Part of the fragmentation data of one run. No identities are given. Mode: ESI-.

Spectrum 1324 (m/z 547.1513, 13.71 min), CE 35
265.0269	100
397.4515	58
421.2914	44
183.9121	38
385.1857	29
416.3049	22
365.0941	21
396.3279	21
325.0771	19
459.2449	13

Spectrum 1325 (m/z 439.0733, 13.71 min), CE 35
259.0953	100
421.1937	87
341.3249	78
190.9460	50
277.1460	35
393.0087	20
209.0463	18
349.0733	10
376.2538	9
267.1098	8

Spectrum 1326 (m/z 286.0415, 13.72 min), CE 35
242.0379	100
257.0647	11
228.1835	9
267.0088	8
268.0220	6
212.1530	5
249.9002	3
165.9741	2
185.1652	2

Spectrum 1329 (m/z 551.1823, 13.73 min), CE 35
209.0202	100

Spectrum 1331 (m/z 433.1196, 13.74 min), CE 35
345.0854	100
389.1632	22
285.1924	10
413.8946	9
387.4059	7
415.0963	7
401.2677	6
326.9591	4
396.1212	2

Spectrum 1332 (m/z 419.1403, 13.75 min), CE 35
336.9460	100
402.2668	66
331.3849	65
233.3448	60

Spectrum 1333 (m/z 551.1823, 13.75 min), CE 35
209.0236	100
211.1275	53
210.0610	37

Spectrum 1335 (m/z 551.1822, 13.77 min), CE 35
209.0316	100

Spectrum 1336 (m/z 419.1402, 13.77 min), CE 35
208.9536	100
289.1413	53
400.7801	17
337.3375	15

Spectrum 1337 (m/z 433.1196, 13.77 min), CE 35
345.1732	100
389.1754	36
415.2249	21
353.0718	6
233.0220	3
319.2115	3
346.0150	3
295.1539	2
326.9541	2

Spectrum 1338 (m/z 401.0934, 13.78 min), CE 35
359.2174	100
359.8471	95
355.8951	38

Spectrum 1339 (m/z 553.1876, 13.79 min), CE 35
209.0392	100
211.1260	52
210.2146	34

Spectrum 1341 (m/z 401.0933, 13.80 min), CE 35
341.0576	100
300.8704	34
249.0984	23
145.0257	21

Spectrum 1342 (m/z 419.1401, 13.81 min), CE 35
209.0609	100
210.1046	96
402.0006	5

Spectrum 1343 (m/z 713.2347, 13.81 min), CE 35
209.0199	100
503.3189	45

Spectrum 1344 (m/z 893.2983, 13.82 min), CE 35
782.7700	100
849.5815	78
848.4649	74
683.3548	68
637.8705	52
703.5369	34
606.2733	30
731.1895	22
875.6883	20
830.6384	15

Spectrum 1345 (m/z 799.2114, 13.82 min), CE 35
295.1799	100
503.3051	28
737.9900	23
766.4482	23
781.1406	18
456.5208	14
633.2392	9
292.2090	8
666.4820	8
443.1577	8

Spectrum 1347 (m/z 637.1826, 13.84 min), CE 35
295.1052	100
337.2852	45
593.4696	20
445.2279	19
383.0194	18
323.2127	16
243.2226	9
575.2797	8
225.2325	7
429.4742	6

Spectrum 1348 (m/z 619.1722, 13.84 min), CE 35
587.2656	100
429.2132	91
543.2947	66
471.3040	31
601.2056	27
525.2944	9
453.2771	7
411.2812	6
569.2755	4
575.3173	4

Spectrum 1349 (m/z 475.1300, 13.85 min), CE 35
299.1436	100
415.3431	85
387.0283	60
385.3658	58
180.9278	49
355.1215	43
307.1624	37
439.2624	36
443.4071	34
327.2511	28

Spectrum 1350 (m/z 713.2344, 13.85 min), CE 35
670.2001	100
337.3285	77
599.4543	60
669.4788	36
639.4314	35
540.2918	21

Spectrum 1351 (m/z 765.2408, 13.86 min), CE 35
261.0417	100
243.0738	31
225.1112	7
603.1348	4
631.3215	3
614.8665	2
441.1125	2
747.2490	2

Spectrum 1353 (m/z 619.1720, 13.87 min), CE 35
587.2679	100
429.2052	96
543.2707	53
471.2929	39
601.3275	30
525.3238	13
411.1990	6
453.3119	6
569.3223	5
575.1276	5

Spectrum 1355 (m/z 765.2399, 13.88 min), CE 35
261.1182	100
243.1304	26
225.0740	9
337.2160	5
603.1794	3
631.1537	3
323.2023	2
685.1636	2
457.1815	2

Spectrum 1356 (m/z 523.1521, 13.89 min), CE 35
261.1115	100
285.1750	54
243.0928	40
462.4217	34
425.3094	18
349.1498	16
357.0236	13
505.4106	10
488.3612	6

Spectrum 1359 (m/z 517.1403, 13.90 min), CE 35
370.7712	100
499.1093	98
481.4760	54
430.4597	45
382.8256	39
473.1433	32
436.6807	18

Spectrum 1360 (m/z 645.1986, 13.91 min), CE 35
627.2363	100
261.1333	37
541.2979	32
481.0264	31
625.4122	24
383.4476	20
479.0069	18
321.2639	16
480.0668	15
557.5544	13

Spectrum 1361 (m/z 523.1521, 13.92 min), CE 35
261.0023	100
243.0441	48
505.2050	24
389.2472	20
479.0974	17
224.9936	17
471.3320	13
342.2316	7
301.2538	6
331.0891	4

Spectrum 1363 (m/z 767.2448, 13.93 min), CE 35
383.2405	100

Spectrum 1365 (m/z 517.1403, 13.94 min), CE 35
341.0399	100
201.4738	21
329.1413	13

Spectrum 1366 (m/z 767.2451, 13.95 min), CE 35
383.1683	100

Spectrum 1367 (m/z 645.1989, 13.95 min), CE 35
627.1874	100
541.4787	39
304.1887	17
320.8481	15
322.8016	12
628.2733	10
479.2992	10
245.0272	9
495.1435	6
583.2243	6

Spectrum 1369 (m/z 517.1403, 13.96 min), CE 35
384.1256	100
500.3276	73
473.1494	23
474.4877	21
343.9300	20
481.3382	18
260.9767	18
358.3361	14
346.3688	13
243.1189	12

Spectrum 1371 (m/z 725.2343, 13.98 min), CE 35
383.2848	100
707.2169	3
621.2252	2

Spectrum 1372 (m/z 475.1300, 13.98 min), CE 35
456.9719	100
299.0174	65
431.1737	34
455.2346	34
342.3575	25
341.0416	19
209.0061	18
269.2410	18
272.1924	16
337.0991	16

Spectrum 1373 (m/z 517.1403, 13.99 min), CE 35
500.3844	100
372.3427	76
209.1986	51
344.1359	36
413.2882	34
182.1270	33
420.1685	32
306.0033	24
387.3358	23
295.0496	14

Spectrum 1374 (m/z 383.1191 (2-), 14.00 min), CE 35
207.0880	100
365.1843	95
323.0751	87
112.9991	66
175.0008	37
341.2695	36
321.2042	30
156.8814	18
265.0712	16
161.0686	9

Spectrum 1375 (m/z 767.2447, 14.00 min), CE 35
383.4391	100
384.3370	69
750.1713	9
346.4005	5
724.5397	3
433.4150	3
736.4613	2
546.2813	2

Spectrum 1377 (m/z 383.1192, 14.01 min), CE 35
207.0361	100
365.1991	91
323.0892	80
112.8979	61
174.9930	47
341.2097	30
321.1891	27
161.0702	17
156.9530	15
347.1834	10

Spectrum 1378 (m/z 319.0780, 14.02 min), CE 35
301.0389	100
239.0439	31

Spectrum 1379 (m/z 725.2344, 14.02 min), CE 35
383.1657	100
384.1813	11
708.3480	2
707.2532	2

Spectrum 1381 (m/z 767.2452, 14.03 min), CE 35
384.2899	100
383.1934	94
323.6516	6
337.3473	5
724.1332	5
444.3525	3
488.4025	3
736.6629	3
468.2348	3
688.4492	2

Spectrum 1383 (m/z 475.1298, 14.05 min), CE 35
389.1768	100
371.2255	6
458.2932	4
457.3128	4
325.2757	3
273.1835	3
342.1001	3

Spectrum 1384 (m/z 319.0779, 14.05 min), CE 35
301.0387	100
239.1339	34

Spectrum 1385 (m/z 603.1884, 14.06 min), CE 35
543.3206	100
471.2117	48
585.1513	42
525.1956	21
261.1721	19
571.3834	10
341.2447	9
505.3873	9
411.3167	8
423.0237	8

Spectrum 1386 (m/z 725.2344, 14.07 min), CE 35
383.1808	100
384.2936	4

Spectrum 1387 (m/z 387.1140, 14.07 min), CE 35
341.2290	100

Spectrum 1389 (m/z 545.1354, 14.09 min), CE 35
527.1877	100
369.2124	34
503.3966	31
341.3220	19
345.3220	19
351.3433	13
321.0344	11
485.2677	11
509.4451	10
327.1974	9

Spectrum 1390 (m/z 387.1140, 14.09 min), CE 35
341.2220	100

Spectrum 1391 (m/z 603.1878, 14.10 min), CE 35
543.3179	100
471.3250	30
341.2101	20
411.1700	15
525.2528	11
585.4663	11
259.0713	8
261.0270	8
377.3953	6
335.3118	6

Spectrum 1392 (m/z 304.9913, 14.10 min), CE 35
132.9099	100
114.9419	7
260.1880	6
200.0158	2
261.2139	2
245.0643	2
287.0411	2

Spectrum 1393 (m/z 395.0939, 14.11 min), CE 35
260.9078	100
376.9496	57
335.0409	15
351.1224	14
333.3080	10
303.2148	10
253.9535	10
307.0898	10
215.0936	9
347.3770	8

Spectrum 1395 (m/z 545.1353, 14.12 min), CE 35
369.3616	100
527.3542	97
202.9657	72
455.4493	56
365.1938	33
339.1670	22
441.3044	21
457.0723	21
498.9059	21
344.0599	20

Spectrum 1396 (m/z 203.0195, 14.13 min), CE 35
96.9963	100
140.9297	88
114.9912	50
69.0053	39
184.9545	19
86.8856	13
129.0430	12
158.8994	11
72.9110	9
78.9632	7

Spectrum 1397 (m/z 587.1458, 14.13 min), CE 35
569.3810	100
413.3094	55
203.1082	50
568.3708	38
304.0328	34
396.1704	33
556.5151	26
466.3278	26
553.3474	21
471.3096	20

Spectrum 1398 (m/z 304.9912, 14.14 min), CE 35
132.9296	100
115.0040	8
260.1204	3
242.1627	2
200.0379	2

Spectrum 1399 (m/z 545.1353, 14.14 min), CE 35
203.0611	100
342.1050	94
527.7763	35
204.0364	31
370.2151	21
435.2672	18
448.2288	17
344.2347	16
528.4603	12
365.3738	12

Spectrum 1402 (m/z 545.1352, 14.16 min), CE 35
342.1068	100
203.0383	51
204.0653	38
528.0549	17
178.9749	13
504.2099	8
194.0445	7
459.3429	7
441.1369	6
267.0924	6

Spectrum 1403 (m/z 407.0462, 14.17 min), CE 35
203.0662	100
363.3512	38
209.8341	22
260.9007	22
389.2700	21
273.1194	9
286.1395	8
377.3055	8
370.1235	7
373.2180	7

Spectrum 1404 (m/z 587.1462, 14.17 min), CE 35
497.1470	100
489.1298	84
499.7617	64
569.9329	58
452.9210	54
569.0533	53
407.0232	41
429.4439	33
541.1984	33
457.4016	27

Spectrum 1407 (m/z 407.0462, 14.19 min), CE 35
203.0712	100
278.0690	8
389.1014	6
378.9779	6
377.3466	4
220.2590	4
373.3799	3
291.1654	3
254.1798	3
306.3004	3

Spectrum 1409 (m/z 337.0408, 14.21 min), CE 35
277.1095	100
203.0202	2
156.8974	2

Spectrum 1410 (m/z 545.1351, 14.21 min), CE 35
413.0665	100
343.1290	50
457.1144	16
375.0907	5
204.0511	5
341.9263	4
321.1110	4
203.0311	3
485.2912	3
357.1612	3

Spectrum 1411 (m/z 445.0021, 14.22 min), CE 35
203.0053	100

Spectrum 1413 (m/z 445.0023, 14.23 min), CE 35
202.9828	100

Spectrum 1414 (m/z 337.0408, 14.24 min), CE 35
277.0920	100
203.0030	3

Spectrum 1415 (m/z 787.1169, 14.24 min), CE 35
426.9668	100
445.1572	58
353.0321	24
582.2769	23
725.3111	14
757.4028	12
683.2166	9
240.8054	8
682.4780	6
383.1208	6

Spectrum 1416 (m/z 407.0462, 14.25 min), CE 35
204.0103	100
390.3778	74
203.1197	68
279.0273	43
171.9770	30
362.3201	26
370.1927	24
272.1289	21
273.1306	19
346.2126	19

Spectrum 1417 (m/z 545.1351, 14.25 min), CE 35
413.0820	100
343.2935	50
457.3027	37
305.0111	20
202.8177	14
204.2585	10
502.9445	8
494.2064	5
399.1374	5
529.1379	5

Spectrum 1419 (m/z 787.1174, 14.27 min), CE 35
445.0605	100
315.1183	25
427.0926	19
382.7482	17
715.3276	14
370.3959	13
652.6917	9
582.9408	8
431.1448	7
581.2641	6

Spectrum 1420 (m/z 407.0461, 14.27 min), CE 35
203.0498	100
204.0793	61
271.9839	12
355.9952	12
390.3149	9
253.9165	8
335.8616	6
301.0227	6
283.8521	4
316.2731	4

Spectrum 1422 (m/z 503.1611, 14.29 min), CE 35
203.0396	100
323.1097	47
299.2041	41
485.1675	41
441.4172	22
383.2374	14
179.0943	14
225.1780	11
340.9461	10
398.9624	10

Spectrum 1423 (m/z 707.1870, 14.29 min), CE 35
203.0706	100
365.0766	16
689.3636	13
545.3276	11
515.2014	7
609.3995	6
601.1561	5
503.4662	4
485.2744	3
502.8298	3

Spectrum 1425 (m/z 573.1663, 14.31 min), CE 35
485.1155	100
469.3265	94
414.1090	93
528.2037	74
493.4581	68
552.3886	50
513.3426	46
483.0618	45
439.0507	38
361.1160	33

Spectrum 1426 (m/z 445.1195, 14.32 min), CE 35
202.9862	100

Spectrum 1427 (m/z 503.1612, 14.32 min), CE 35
203.1072	100
323.1183	94
485.1477	70
299.0654	44
261.0779	25
484.0687	20
353.3869	18
399.1629	17
356.3100	16
321.2420	16

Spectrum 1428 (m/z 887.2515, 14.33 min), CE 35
645.2691	100
383.1866	94
724.9628	25
869.0601	24
781.5030	21
702.8210	19
384.1526	12
857.4001	8

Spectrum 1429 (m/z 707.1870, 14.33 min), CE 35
203.1076	100
661.3310	7
502.5605	7
434.2789	5
603.0530	5
618.2109	4
585.0209	4
662.9092	4
662.2687	3
365.4097	3

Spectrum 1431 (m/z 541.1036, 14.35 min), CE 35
217.1972	100
427.0355	92
198.9909	65
405.1852	51
409.3412	41
408.4443	38
523.0818	30
337.2217	18
332.9954	9

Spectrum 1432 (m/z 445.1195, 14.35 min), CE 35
202.9491	100

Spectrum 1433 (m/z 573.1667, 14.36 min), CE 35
331.2137	100
241.2419	67
341.1945	64
317.7441	50
529.0958	47
541.2177	42
372.2804	40
352.8408	38
431.0492	38
328.8550	33

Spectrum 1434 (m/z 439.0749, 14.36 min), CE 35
305.0823	100
238.8581	19
348.8227	13
276.9746	13
341.4035	12
245.1500	6
395.1397	6
372.7607	6
309.1710	6
259.0467	4

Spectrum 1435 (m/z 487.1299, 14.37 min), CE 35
144.9919	100
469.0768	48
372.1698	48
383.2413	41
341.1638	30
308.8007	21
451.2700	14
203.0027	13
397.3436	12
389.0490	11

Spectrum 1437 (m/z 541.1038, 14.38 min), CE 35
198.9706	100
171.1497	23
437.0322	22
155.1132	11
328.0797	9
522.8480	9
497.3469	7
511.6000	6
345.9384	6
449.1866	6

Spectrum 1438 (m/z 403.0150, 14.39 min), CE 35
198.9647	100
305.0710	93
212.9355	88
384.9399	73
287.1348	67
359.0680	65
268.9231	55
285.2209	49
216.1272	45
193.0328	39

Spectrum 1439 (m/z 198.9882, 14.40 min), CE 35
154.9525	100

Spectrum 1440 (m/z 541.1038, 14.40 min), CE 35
199.0284	100
199.8800	50
154.9708	14
452.0194	10
523.3668	6
155.9370	5
342.1625	4
407.7892	4
318.7463	3
241.7857	3

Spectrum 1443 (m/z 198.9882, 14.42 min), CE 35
154.9091	100

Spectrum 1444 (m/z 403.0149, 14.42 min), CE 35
287.0540	100
256.8937	64
315.0516	53
385.1420	52
359.1396	52
305.0552	43
271.0934	41
198.9627	39
384.2551	30
282.1789	30

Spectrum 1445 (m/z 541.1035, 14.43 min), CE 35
198.9371	100
200.0604	41
154.9408	13
155.9275	6
342.1425	5
451.8039	3

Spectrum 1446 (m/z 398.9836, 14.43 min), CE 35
198.9247	100
154.9098	24
136.9700	3

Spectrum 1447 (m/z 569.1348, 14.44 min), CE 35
407.0641	100
286.8973	34
526.2394	18
494.7919	10
395.1688	8
199.1372	7
368.8913	7
347.1693	6
313.2950	5

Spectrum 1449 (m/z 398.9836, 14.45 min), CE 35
198.8935	100
154.9083	22
136.9744	3

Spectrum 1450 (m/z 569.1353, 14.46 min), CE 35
389.4224	100
317.0864	77
419.2427	75
406.8959	66
523.3697	28
469.2033	23
227.0754	19

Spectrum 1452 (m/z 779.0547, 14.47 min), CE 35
436.8358	100
737.3735	84
681.1870	63
529.2503	30
393.1309	28
760.9235	26
628.3332	26
236.9957	23
497.3734	22
747.3436	17

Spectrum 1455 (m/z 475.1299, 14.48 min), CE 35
430.9463	100
386.9868	13
236.9112	6
133.0483	4
385.2064	3
457.2467	3
275.0986	2

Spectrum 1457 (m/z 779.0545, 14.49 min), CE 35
436.9259	100
397.4248	60
737.4968	45
719.2631	42
742.7234	27
680.9387	19
264.9744	16
237.0958	15
393.1542	12
545.9118	10

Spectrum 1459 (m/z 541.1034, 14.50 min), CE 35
199.0362	100
201.0667	29
200.0328	23
240.9286	21
343.0616	19
408.9570	17
411.1706	8
341.9618	8
499.1840	7
155.0214	7

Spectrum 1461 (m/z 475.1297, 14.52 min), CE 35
430.9261	100
237.0279	9
387.1070	8
385.1912	6
199.0816	4
412.7736	3
442.6954	3
275.1551	3
455.0893	3
133.1707	2

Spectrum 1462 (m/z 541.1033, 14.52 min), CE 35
198.8065	100
201.0705	58
199.9295	38
154.8927	16
445.2309	15
453.0948	11
410.8243	10
499.0554	9
342.7560	9
240.9043	6

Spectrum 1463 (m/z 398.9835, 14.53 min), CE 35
198.8848	100
200.1056	96
154.9914	45
156.0613	30
356.1270	24
351.3158	24
366.2685	21
137.8953	20
371.8819	15
370.1963	9

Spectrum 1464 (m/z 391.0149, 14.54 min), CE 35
199.0253	100
373.0232	66
256.8293	29
328.9408	19
191.1092	14
154.8909	13
351.2238	11
274.8514	9
287.0505	7
302.9270	5

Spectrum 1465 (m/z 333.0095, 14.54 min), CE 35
198.9532	100
152.8465	35
313.0654	34
289.1179	30
241.1488	24
315.1718	17
191.0354	8
228.8361	8
261.1441	7
217.2125	6

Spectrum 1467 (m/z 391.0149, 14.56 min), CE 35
199.0192	100
256.9893	43
372.9666	43
154.9676	37
274.8261	14
191.1075	13
347.2427	12
241.0458	11
330.8681	11
327.3022	6

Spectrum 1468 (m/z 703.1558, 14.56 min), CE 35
198.8981	100
605.2736	14
559.2875	8
568.8134	7
541.1004	7
360.0793	7
501.1985	7
666.4784	7
503.0674	5
571.0338	4

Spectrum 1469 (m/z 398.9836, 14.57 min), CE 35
198.9679	100
312.1557	45
372.2425	44
356.1217	30
155.0982	27
199.9508	24
156.1089	23
271.9628	19
267.0919	17
249.1078	16

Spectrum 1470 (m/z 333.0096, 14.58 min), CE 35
199.0617	100
152.9929	43
241.0728	27
159.0763	27
191.0420	25
289.0019	19
313.1536	16
261.0198	14
314.9928	12
111.0094	11

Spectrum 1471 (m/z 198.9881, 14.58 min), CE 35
156.0033	100
155.0659	23

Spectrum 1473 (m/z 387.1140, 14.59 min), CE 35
341.1240	100
270.9867	14
368.9334	13
299.0610	4
283.0047	3

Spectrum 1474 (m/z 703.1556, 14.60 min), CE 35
199.0099	100
503.3237	15
569.3297	12
571.0015	10
605.4125	9
658.9302	7
502.7187	5
456.9053	5
556.6104	4
539.2781	4

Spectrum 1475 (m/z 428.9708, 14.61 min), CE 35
237.0435	100
190.9867	81
199.0201	21
410.9702	8
154.9936	5
384.9683	3

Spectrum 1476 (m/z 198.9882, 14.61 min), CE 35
155.9125	100
154.9659	18

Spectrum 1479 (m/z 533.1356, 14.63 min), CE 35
459.1998	100
514.9604	58
321.2999	44
197.1147	33
384.9952	29

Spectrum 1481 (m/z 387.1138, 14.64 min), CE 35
341.1573	100
271.0488	40
368.9670	29
299.0012	12
343.1626	8
282.9682	4
190.8737	4
325.1405	3
291.0423	2

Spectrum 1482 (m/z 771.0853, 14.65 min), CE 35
429.1068	100
672.9224	17
411.0344	16
339.2534	13
726.2293	10
637.2099	10
384.8352	8
324.9728	8
507.4034	7
706.9976	6

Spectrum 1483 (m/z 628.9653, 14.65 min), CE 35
437.0081	100
610.2450	81
585.2040	42
584.5789	30
429.2368	26
611.0209	20
531.1766	20
508.0268	18
455.0313	13
413.2189	13

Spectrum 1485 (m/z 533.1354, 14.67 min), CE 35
446.9139	100
400.8945	55
458.9473	42
320.9887	40
417.2832	38
353.2878	36
514.8464	15

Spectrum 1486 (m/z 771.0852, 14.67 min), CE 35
429.1459	100
570.5430	34
578.7026	21
690.7249	14
489.9404	11
551.9965	8
238.7901	4
669.7925	4
340.9587	3

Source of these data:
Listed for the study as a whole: Petroselinum crispum, blank sample
MS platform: LTQ-FT (Thermo Fisher Scientific)
Sample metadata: tissue: root; treatment: cultivation shelf grown; organism: Petroselinum crispum; cultivar: Paramount
Project: LC-MS analysis of parsley
